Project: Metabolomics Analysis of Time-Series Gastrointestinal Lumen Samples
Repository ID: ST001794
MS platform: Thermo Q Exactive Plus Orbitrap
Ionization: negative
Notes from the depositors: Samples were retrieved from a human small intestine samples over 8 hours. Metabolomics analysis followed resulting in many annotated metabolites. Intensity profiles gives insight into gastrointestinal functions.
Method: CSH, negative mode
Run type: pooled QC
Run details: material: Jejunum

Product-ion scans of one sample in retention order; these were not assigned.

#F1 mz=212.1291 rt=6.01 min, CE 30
[92.0489, 257]
[136.0422, 224]
[140.9999, 276]
[146.0959, 446]
[148.1115, 999]
[156.0106, 202]

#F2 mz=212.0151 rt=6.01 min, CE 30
[92.0489, 305]
[134.0266, 54]
[136.0423, 209]
[140.9999, 300]
[146.0960, 446]
[148.1116, 999]
[156.0109, 231]
[212.0138, 63]

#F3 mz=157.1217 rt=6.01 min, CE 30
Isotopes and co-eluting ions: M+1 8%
[93.0526, 55]
[96.9742, 27]
[98.9377, 109]
[113.0953, 33]
[113.9246, 545]
[157.1218, 999]

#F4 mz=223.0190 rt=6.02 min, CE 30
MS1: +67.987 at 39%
[141.0154, 999]
[158.9192, 37]
[202.9808, 53]

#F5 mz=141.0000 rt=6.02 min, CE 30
[73.7373, 999]
[91.0011, 970]

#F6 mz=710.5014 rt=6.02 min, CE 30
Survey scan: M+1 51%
[100.9318, 272]
[115.9191, 999]
[158.9740, 483]
[168.9702, 31]
[332.9507, 36]
[394.6751, 33]

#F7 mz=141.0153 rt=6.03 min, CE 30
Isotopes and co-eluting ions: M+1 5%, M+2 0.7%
[78.6355, 692]
[84.6214, 879]
[141.0183, 999]

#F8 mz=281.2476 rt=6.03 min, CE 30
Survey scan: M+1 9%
[70.0065, 6]
[281.2475, 999]

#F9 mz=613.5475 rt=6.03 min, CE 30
[93.1044, 56]
[202.9807, 69]
[252.2401, 69]
[294.2805, 106]
[295.2829, 87]
[296.2863, 110]
[480.2974, 90]
[481.2964, 109]
[489.0140, 69]
[523.5131, 71]
[551.5197, 95]
[552.5251, 133]
[553.5264, 999]
[569.7657, 63]

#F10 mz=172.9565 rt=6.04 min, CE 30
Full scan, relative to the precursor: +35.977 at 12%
[76.9684, 24]
[154.9458, 999]
[172.9565, 209]

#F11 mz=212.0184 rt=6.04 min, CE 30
[92.0490, 301]
[134.0261, 67]
[136.0421, 233]
[141.0000, 375]
[146.0959, 506]
[148.1116, 999]
[156.0106, 207]

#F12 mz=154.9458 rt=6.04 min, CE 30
[72.9915, 26]
[104.0977, 17]
[113.9244, 13]
[154.9459, 999]
